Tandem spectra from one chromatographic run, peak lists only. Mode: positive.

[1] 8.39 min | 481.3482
(87.0426;10);
(98.9825;2);
(104.0782;3);
(172.1343;4);
(212.2350;4);
(235.2055;3);
(239.1473;3);
(244.2048;3);
(264.2715;11);
(265.1759;4);
(265.2728;5);
(269.2007;2);
(271.1096;4);
(275.2006;3);
(307.2108;4);
(319.1866;3);
(420.3677;3);
(423.3338;4);
(437.3555;2);
(445.3871;3);
(460.4094;3);
(461.2615;4);
(479.3352;9);
(479.4057;3);
(481.3539;100)

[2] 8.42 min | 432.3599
(81.0665;8);
(98.9824;100);
(107.9366;10);
(116.9964;13);
(134.0646;9);
(151.0957;9);
(152.0798;11);
(157.1091;8);
(164.0813;17);
(173.0901;7);
(175.0768;13);
(180.9798;11);
(189.0640;9);
(189.0905;11);
(191.0800;8);
(191.1047;83);
(191.1844;9);
(192.1016;11);
(197.0095;15);
(199.1640;11);
(215.9911;7);
(219.1940;8);
(283.2603;15);
(284.2629;10);
(312.2859;9);
(325.3044;45);
(326.3173;18);
(357.2616;12);
(359.0875;9);
(413.3465;17);
(414.3466;9);
(415.3744;9);
(429.3691;8);
(430.3106;10);
(430.4584;11);
(432.3624;45)

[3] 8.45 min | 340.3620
(97.0628;6);
(111.0761;8);
(111.1157;7);
(123.1144;8);
(153.1622;7);
(158.1014;6);
(163.1448;9);
(187.1439;6);
(196.1246;9);
(200.2037;6);
(212.1996;5);
(241.1976;7);
(254.2868;7);
(283.2578;5);
(284.2342;6);
(284.2939;27);
(285.2972;15);
(298.2998;5);
(303.2808;9);
(311.2914;7);
(324.3265;15);
(338.3371;100)

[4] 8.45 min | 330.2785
(95.0841;6);
(132.0868;3);
(163.1450;5);
(174.0880;4);
(174.1215;3);
(187.1461;3);
(190.1626;4);
(218.8277;4);
(228.1369;4);
(230.1561;4);
(243.1671;4);
(296.0915;3);
(312.3177;7);
(315.2538;7);
(328.3091;7);
(330.2762;100)

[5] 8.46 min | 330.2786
(119.0832;5);
(129.0685;6);
(143.0836;5);
(172.1081;4);
(174.1302;7);
(189.1426;5);
(204.1733;5);
(214.1194;6);
(230.1630;6);
(258.2386;6);
(259.1908;8);
(300.1804;5);
(301.2419;6);
(311.3105;4);
(314.2530;17);
(315.2097;4);
(315.2539;14);
(316.2497;6);
(330.2798;100)

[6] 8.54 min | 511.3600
(80.9466;1);
(99.0819;2);
(113.1330;1);
(117.0885;4);
(119.1277;1);
(123.1165;2);
(133.0743;1);
(146.1004;2);
(153.1403;2);
(158.9456;1);
(161.1287;1);
(227.2009;6);
(228.1969;1);
(229.2093;1);
(256.2600;2);
(257.2696;2);
(284.2805;2);
(311.2846;2);
(313.2953;1);
(345.3436;1);
(363.7529;2);
(369.3518;2);
(371.3328;1);
(382.3417;2);
(391.3482;1);
(407.3557;2);
(433.3772;2);
(437.3519;1);
(508.4629;2);
(508.5464;25);
(509.3193;4);
(509.3993;2);
(509.4630;1);
(509.5037;1);
(509.5555;8);
(511.3599;100)

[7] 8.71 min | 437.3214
(81.0672;2);
(85.1001;3);
(95.0828;2);
(98.9532;2);
(98.9831;78);
(116.9949;6);
(123.1155;2);
(124.1171;2);
(174.1373;2);
(177.1312;2);
(212.9932;2);
(238.1193;2);
(239.1393;2);
(267.1673;2);
(269.1533;2);
(349.3189;2);
(435.3660;2);
(437.3233;100)

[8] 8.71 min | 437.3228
(98.9828;85);
(116.9936;8);
(437.3233;100)

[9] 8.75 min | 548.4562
(87.0401;4);
(101.0989;7);
(104.9331;3);
(117.0882;32);
(131.0849;4);
(137.1065;4);
(147.1148;3);
(157.1232;6);
(171.1361;50);
(172.1390;10);
(173.1165;4);
(174.1171;4);
(175.1325;23);
(199.1360;6);
(199.1690;100);
(200.1709;15);
(227.1674;5);
(227.1989;77);
(228.2018;15);
(233.1760;10);
(234.1821;4);
(255.2312;64);
(256.2364;11);
(291.2198;5);
(297.2740;8);
(299.3104;5);
(311.2569;4);
(311.2919;16);
(375.0855;3);
(407.3135;4);
(531.4210;13);
(532.4459;5);
(545.0099;3);
(545.3772;3);
(545.4322;4);
(548.4548;20)

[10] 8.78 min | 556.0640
(81.0281;2);
(85.1023;2);
(87.0424;2);
(99.0786;3);
(101.0960;2);
(109.0979;3);
(115.0738;2);
(117.0909;8);
(137.1320;3);
(151.0435;2);
(171.1347;2);
(175.1267;4);
(186.1208;4);
(195.1438;2);
(227.1951;6);
(233.1732;3);
(262.2534;2);
(273.1866;2);
(291.2283;2);
(373.3884;3);
(397.0356;2);
(433.4095;3);
(451.8105;2);
(553.3252;3);
(553.4082;100);
(553.5443;3);
(554.3275;2);
(554.4088;40)

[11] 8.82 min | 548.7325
(83.0450;5);
(99.0775;4);
(101.0933;5);
(108.0848;5);
(114.9656;4);
(115.0754;8);
(117.0894;100);
(118.0918;8);
(137.1027;6);
(157.1169;5);
(158.1310;5);
(159.0425;4);
(166.1329;5);
(171.1360;4);
(173.1293;5);
(173.1506;4);
(175.1313;26);
(183.1676;4);
(199.1691;4);
(204.1514;13);
(213.1464;4);
(227.1976;32);
(233.1132;4);
(233.1723;25);
(234.1809;7);
(235.2446;4);
(255.2250;4);
(291.2132;7);
(299.3124;4);
(309.2163;5);
(311.3027;7);
(366.2481;4);
(466.3443;5);
(487.2470;5);
(495.8325;4);
(499.2724;4)

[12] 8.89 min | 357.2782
(77.0045;7);
(79.0510;6);
(83.0853;8);
(95.0860;6);
(107.0879;5);
(121.1011;5);
(129.0711;6);
(131.0829;6);
(136.1158;6);
(159.1183;6);
(160.1155;9);
(163.1481;5);
(175.1347;7);
(187.1426;6);
(189.1580;6);
(190.1673;5);
(201.1629;7);
(215.1748;6);
(221.1549;6);
(227.1914;14);
(247.1653;8);
(253.0490;5);
(255.2074;6);
(257.2299;5);
(261.1773;14);
(276.1993;7);
(297.2232;4);
(338.2708;6);
(338.3467;4);
(339.2720;10);
(355.2464;7);
(355.3419;6);
(357.2826;100)

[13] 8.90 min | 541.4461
(87.0386;9);
(89.0596;7);
(117.0904;11);
(129.0921;7);
(165.1589;7);
(171.1328;8);
(193.1951;7);
(196.0289;6);
(209.0096;5);
(242.1142;8);
(254.2380;5);
(256.2231;6);
(268.2254;8);
(276.2050;6);
(282.2731;6);
(283.2592;9);
(284.2780;10);
(291.2157;5);
(300.2856;5);
(307.2578;8);
(313.0758;5);
(363.2520;4);
(363.3284;6);
(395.1620;5);
(397.3720;6);
(538.4289;10);
(538.5578;11);
(539.3796;12);
(539.4315;91);
(541.4396;100)

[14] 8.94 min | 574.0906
(81.0309;5);
(83.0850;5);
(87.0453;10);
(97.0627;5);
(101.0577;4);
(101.0929;4);
(111.1139;5);
(117.0669;5);
(117.0894;30);
(118.0931;7);
(125.0960;4);
(151.0680;6);
(157.1228;5);
(169.1187;5);
(175.1296;28);
(199.1323;13);
(215.1486;20);
(217.1917;4);
(233.1643;7);
(255.1666;7);
(255.2303;4);
(261.2143;6);
(261.2310;5);
(273.1837;7);
(279.2284;53);
(280.2302;5);
(296.8698;8);
(297.2412;100);
(298.2579;7);
(311.2935;16);
(331.2337;5);
(367.2823;5);
(461.3520;4);
(466.2197;5);
(519.2691;5);
(546.3578;5)

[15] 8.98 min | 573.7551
(81.0300;12);
(87.0416;17);
(99.0778;12);
(108.0847;10);
(115.0742;19);
(117.0892;100);
(133.0859;10);
(137.1049;14);
(166.1282;11);
(175.1312;84);
(176.1319;9);
(177.1149;10);
(186.1234;57);
(195.1506;10);
(200.1471;10);
(204.1457;17);
(213.1540;16);
(215.1514;26);
(217.1979;9);
(227.1982;19);
(233.1706;18);
(244.1510;23);
(258.2280;10);
(273.1808;13);
(281.0804;9);
(291.2079;20);
(313.2062;12);
(316.2347;10);
(331.2693;12);
(331.3250;11);
(331.7304;10);
(332.2002;12);
(349.2644;15);
(389.2557;15);
(555.4415;9);
(571.4263;24)

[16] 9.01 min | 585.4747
(99.0784;6);
(117.0901;17);
(123.1170;7);
(159.1126;5);
(175.1290;12);
(203.1271;7);
(210.1288;17);
(215.1431;9);
(233.1803;13);
(246.9193;6);
(265.2503;10);
(277.1290;5);
(279.2414;6);
(284.2644;8);
(285.2917;6);
(291.2206;11);
(292.1828;5);
(302.2010;5);
(323.2528;9);
(349.3409;9);
(401.3525;5);
(425.3130;6);
(445.2836;7);
(448.3047;7);
(525.3450;5);
(531.2554;6);
(565.5412;5);
(566.5620;9);
(567.5704;7);
(582.4476;8);
(582.5767;7);
(583.4686;13);
(583.5427;7);
(585.4722;100)

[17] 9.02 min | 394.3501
(128.0551;91);
(134.0957;64);
(200.1745;61);
(205.1678;67);
(218.1938;70);
(267.1799;52);
(306.2034;48);
(314.2964;100);
(392.4663;70)

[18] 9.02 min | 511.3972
(84.0448;6);
(98.9820;7);
(109.1025;5);
(115.0737;8);
(131.0701;5);
(133.0793;5);
(134.0871;6);
(135.1225;8);
(142.0295;9);
(161.0560;4);
(177.1176;13);
(254.2505;6);
(281.7971;5);
(283.1752;5);
(283.2576;6);
(327.2047;7);
(363.2285;4);
(371.2360;6);
(415.3527;7);
(435.3566;7);
(466.3666;8);
(469.3209;6);
(482.8130;6);
(496.3983;4);
(508.5551;5);
(509.2402;7);
(509.5840;9);
(511.4022;100)

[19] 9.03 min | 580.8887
(89.0582;25);
(101.0595;24);
(108.0758;27);
(115.0736;43);
(157.0985;26);
(186.1099;23);
(200.9165;26);
(215.1447;61);
(227.1984;100);
(233.1747;36);
(256.2306;29);
(261.7150;25);
(273.1977;28);
(282.2843;45);
(283.2758;60);
(284.2939;26);
(291.2215;26);
(299.2641;25);
(304.2223;25);
(310.3111;30);
(312.6877;27);
(323.7173;29);
(331.2235;27);
(401.4219;32);
(408.7596;26);
(502.0248;29);
(515.2069;25);
(562.8828;24);
(564.5417;33);
(577.3385;27);
(577.4413;24);
(578.4128;28);
(580.8914;78)

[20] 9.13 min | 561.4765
(81.0695;4);
(89.0620;6);
(97.0899;3);
(117.0904;4);
(124.0861;15);
(127.1093;4);
(133.0878;4);
(149.1343;4);
(175.1373;5);
(199.1751;5);
(226.1177;3);
(227.2002;45);
(228.2074;15);
(245.2239;7);
(277.2041;5);
(279.2279;8);
(281.2917;15);
(282.2806;66);
(283.2839;8);
(299.3086;11);
(309.3182;5);
(310.3094;88);
(311.2891;5);
(327.2442;4);
(327.3257;7);
(359.2635;4);
(367.2854;4);
(367.3555;100);
(368.3626;27);
(445.4394;5);
(457.2719;4);
(541.3636;7);
(543.4573;4);
(547.3341;4);
(555.7957;5);
(559.3814;34)

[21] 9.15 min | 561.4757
(227.1994;100);
(228.2030;17);
(229.2024;2);
(282.2776;9);
(310.3109;9);
(367.3560;14);
(368.3601;3);
(559.3823;4)

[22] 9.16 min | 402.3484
(81.0701;4);
(85.0997;4);
(98.0993;3);
(102.0998;4);
(111.0418;3);
(124.0560;3);
(131.0691;3);
(136.0497;19);
(137.0590;31);
(138.0671;22);
(139.0648;2);
(149.0798;3);
(150.0687;7);
(151.0706;5);
(163.0735;13);
(177.0902;18);
(178.0630;4);
(178.0947;3);
(191.1050;4);
(192.1119;3);
(193.0478;4);
(207.1363;3);
(219.1370;3);
(225.1558;3);
(235.2458;2);
(283.1081;3);
(400.1503;3);
(400.3730;12);
(402.3481;100)

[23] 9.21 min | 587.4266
(87.0425;6);
(99.0802;21);
(100.0802;8);
(108.0886;17);
(115.0753;6);
(117.0901;100);
(118.0926;13);
(124.0042;6);
(135.1065;9);
(137.1038;14);
(146.1108;27);
(157.1076;9);
(163.0723;6);
(175.1321;62);
(176.1328;11);
(183.1852;9);
(189.1595;7);
(227.1314;6);
(232.7363;7);
(233.1702;35);
(234.1846;12);
(262.1930;9);
(285.2538;9);
(309.2274;7);
(311.2958;6);
(317.3104;7);
(332.3396;6);
(367.2630;9);
(394.3793;11);
(407.2947;11);
(484.3650;12);
(584.4479;39);
(585.0413;6);
(585.3813;7);
(585.4451;19);
(585.4968;14)

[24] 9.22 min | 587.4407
(77.0563;7);
(87.0406;5);
(93.9701;8);
(108.0847;6);
(109.0915;5);
(117.0897;31);
(118.0941;6);
(119.0942;5);
(123.1144;4);
(133.0842;5);
(146.1107;17);
(159.1347;5);
(170.2039;7);
(175.1309;100);
(185.1190;9);
(195.1501;6);
(204.1545;10);
(209.2239;5);
(227.1973;8);
(233.1719;18);
(234.1759;8);
(265.2536;4);
(283.2562;5);
(291.2241;9);
(311.2917;6);
(347.3684;4);
(393.3787;13);
(394.3687;7);
(407.2959;5);
(409.3681;6);
(465.2673;4);
(550.4888;5);
(567.4854;5);
(568.5052;6);
(584.4443;8);
(584.4774;9)

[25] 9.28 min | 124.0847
(83.0588;10);
(124.0859;100)

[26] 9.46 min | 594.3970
(87.0404;26);
(95.0828;31);
(118.0835;22);
(123.1150;30);
(125.1333;33);
(130.1562;21);
(136.1149;22);
(158.1503;29);
(198.1127;22);
(203.0981;32);
(203.1333;26);
(211.1309;33);
(221.0945;22);
(227.1963;21);
(237.2413;38);
(255.2274;24);
(279.2294;31);
(283.2643;55);
(303.0080;22);
(305.2250;21);
(309.2623;21);
(310.3103;100);
(314.2870;39);
(327.3347;32);
(341.1108;34);
(353.3190;29);
(429.3565;25);
(447.2936;29);
(447.4169;37);
(473.4189;25);
(473.4855;28);
(480.4044;25);
(591.3120;31);
(591.3735;30);
(592.3584;24);
(592.4445;57)

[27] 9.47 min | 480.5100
(87.0403;7);
(98.9815;10);
(100.9876;5);
(109.1021;8);
(110.0954;7);
(116.0741;5);
(135.1137;7);
(145.1017;6);
(178.1228;5);
(199.1626;7);
(256.2625;8);
(261.1654;4);
(261.2513;7);
(267.1755;5);
(283.1727;6);
(283.2657;6);
(292.8179;5);
(298.2427;5);
(312.3253;6);
(335.1863;8);
(420.3291;5);
(437.3647;8);
(462.4704;5);
(477.3772;6);
(478.2722;6);
(480.5071;100)

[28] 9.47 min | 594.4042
(84.0878;10);
(87.0471;11);
(89.0576;7);
(99.0773;10);
(101.0578;8);
(101.0886;7);
(106.0472;7);
(133.0830;7);
(135.1218;7);
(152.1089;8);
(158.1413;7);
(162.0799;10);
(175.1298;7);
(177.1099;8);
(177.1410;12);
(185.1138;9);
(199.1303;8);
(217.1961;10);
(227.2010;54);
(254.9463;6);
(255.2390;8);
(283.2646;10);
(285.2550;8);
(310.3144;14);
(311.2901;11);
(312.3001;8);
(321.2341;8);
(327.3346;12);
(338.3350;8);
(357.2853;7);
(541.4551;10);
(581.4258;7);
(591.4075;12);
(591.4836;7);
(592.4111;7);
(594.4023;100)

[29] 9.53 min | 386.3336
(101.9774;23);
(105.0674;19);
(109.1038;25);
(148.1128;20);
(177.1056;22);
(183.1095;32);
(197.1341;21);
(230.1543;23);
(244.1747;20);
(246.1814;17);
(274.2209;24);
(283.1535;16);
(304.3053;16);
(324.3147;16);
(341.1704;34);
(342.1887;13);
(356.2977;20);
(358.2934;18);
(368.3272;16);
(370.3106;100);
(371.3207;17);
(373.3228;17);
(378.9574;28);
(384.2693;16)

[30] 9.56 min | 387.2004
(81.0662;55);
(149.0207;32);
(177.1324;43);
(255.2249;45);
(283.1464;74);
(305.1618;53);
(339.3368;100);
(341.1958;42);
(369.3003;47);
(371.3284;68);
(384.3224;49);
(385.2473;42);
(385.2928;98);
(385.3426;36)

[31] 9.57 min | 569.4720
(84.0441;4);
(84.0852;5);
(105.0733;4);
(124.0872;4);
(185.1558;4);
(188.0758;5);
(193.1892;3);
(194.1061;3);
(196.8912;5);
(203.1223;4);
(209.2215;3);
(265.2461;4);
(266.2849;17);
(268.2647;3);
(272.2542;3);
(282.2759;4);
(284.2220;4);
(284.2944;33);
(284.3487;4);
(285.3014;8);
(294.7012;4);
(327.3275;5);
(330.2488;6);
(493.4819;4);
(508.4579;5);
(528.3607;4);
(534.4952;5);
(534.5339;6);
(535.5623;5);
(552.5348;31);
(553.5362;9);
(566.3931;4);
(566.5645;4);
(567.3102;5);
(567.4564;16);
(569.4764;100)

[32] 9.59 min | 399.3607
(97.0626;13);
(101.0948;3);
(109.0648;26);
(123.0810;3);
(163.1125;4);
(171.1179;4);
(189.1634;2);
(199.0642;6);
(205.1064;3);
(216.1762;2);
(241.1922;3);
(242.1860;2);
(269.2274;3);
(271.2094;2);
(324.2757;2);
(327.2020;3);
(379.3412;4);
(381.3577;6);
(397.2735;3);
(397.3480;3);
(397.3799;2);
(399.3656;100)

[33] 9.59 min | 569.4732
(95.0848;6);
(97.0999;4);
(121.1064;7);
(123.1182;7);
(137.1342;5);
(227.1989;5);
(228.2008;8);
(229.1553;7);
(239.2391;4);
(254.2808;9);
(265.2485;4);
(266.2812;29);
(280.2375;6);
(281.2945;5);
(282.2790;10);
(284.2925;19);
(299.3053;9);
(301.2943;6);
(302.3029;10);
(311.2996;6);
(316.3137;5);
(326.2965;8);
(370.3388;4);
(489.2161;5);
(507.2904;6);
(517.5074;9);
(534.5241;16);
(535.5276;6);
(549.5121;6);
(552.5355;63);
(553.5347;25);
(554.5339;5);
(566.4528;6);
(567.4596;49);
(567.5683;10);
(569.4753;100)

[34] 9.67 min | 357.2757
(83.0857;6);
(101.0624;13);
(103.0387;11);
(107.0891;9);
(109.1029;6);
(121.0993;8);
(123.1142;7);
(127.0728;11);
(135.1121;9);
(147.1125;16);
(149.1301;10);
(152.0783;7);
(159.1200;8);
(161.1245;8);
(173.1335;7);
(189.1277;10);
(195.1333;8);
(201.1627;20);
(228.1940;8);
(233.1539;10);
(247.1708;18);
(261.1856;8);
(269.2349;8);
(288.2064;8);
(310.3072;17);
(337.2277;7);
(338.3858;7);
(339.2574;12);
(357.2753;100)

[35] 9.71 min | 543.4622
(97.1018;6);
(117.0878;6);
(129.1291;5);
(142.0384;9);
(159.0983;8);
(200.1738;5);
(227.1987;63);
(228.2015;15);
(255.2302;100);
(256.2350;6);
(257.2397;5);
(283.2645;5);
(284.2010;4);
(420.3560;4);
(441.2764;6);
(499.3249;6);
(523.5249;4);
(540.2719;4);
(540.4972;5);
(541.3618;7)

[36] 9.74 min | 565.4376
(95.0856;5);
(123.0796;3);
(133.0875;10);
(135.1160;3);
(228.2012;3);
(235.1470;3);
(254.2760;4);
(264.2580;4);
(281.2889;3);
(282.1564;3);
(282.2785;55);
(283.2792;8);
(284.3009;3);
(296.2866;3);
(299.3027;10);
(300.2710;4);
(300.2917;9);
(308.2581;5);
(310.3106;5);
(311.3148;8);
(322.2602;5);
(391.2654;3);
(430.3003;4);
(443.4206;3);
(445.4333;3);
(479.2430;3);
(516.3217;3);
(517.4176;3);
(550.5309;5);
(562.2792;4);
(562.3516;9);
(562.4113;3);
(562.5320;3);
(563.3760;8);
(563.5016;5);
(565.4455;100)

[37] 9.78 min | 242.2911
(85.0998;100);
(200.2066;42)

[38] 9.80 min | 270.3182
(99.1135;100);
(209.1151;85)

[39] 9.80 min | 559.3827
(87.0386;8);
(129.0661;7);
(137.1227;8);
(139.1135;8);
(157.1166;10);
(279.2316;22);
(320.2078;11);
(333.1896;9);
(377.2657;10);
(393.2458;10);
(435.3710;12);
(450.6801;17);
(496.3021;6);
(497.2091;7);
(514.3615;10);
(515.2783;6);
(533.0654;6);
(543.4823;9);
(556.3972;20);
(559.3843;100)

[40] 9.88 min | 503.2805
(154.9949;4);
(160.1184;5);
(277.2135;3);
(291.1734;6);
(311.2953;3);
(353.3324;5);
(368.3542;3);
(369.3709;7);
(370.3197;4);
(399.3257;5);
(445.2348;4);
(457.2784;12);
(458.2739;5);
(463.3766;6);
(487.4831;4);
(500.4169;4);
(501.3336;5);
(501.3843;10);
(503.2833;100)

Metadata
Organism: Homo sapiens
Mass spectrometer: maXis
Study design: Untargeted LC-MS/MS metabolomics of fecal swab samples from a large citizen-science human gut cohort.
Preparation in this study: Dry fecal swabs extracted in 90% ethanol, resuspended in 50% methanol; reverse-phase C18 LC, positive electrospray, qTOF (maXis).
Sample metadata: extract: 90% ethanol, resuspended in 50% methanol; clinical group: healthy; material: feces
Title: AmericanGut3K dataset
Repository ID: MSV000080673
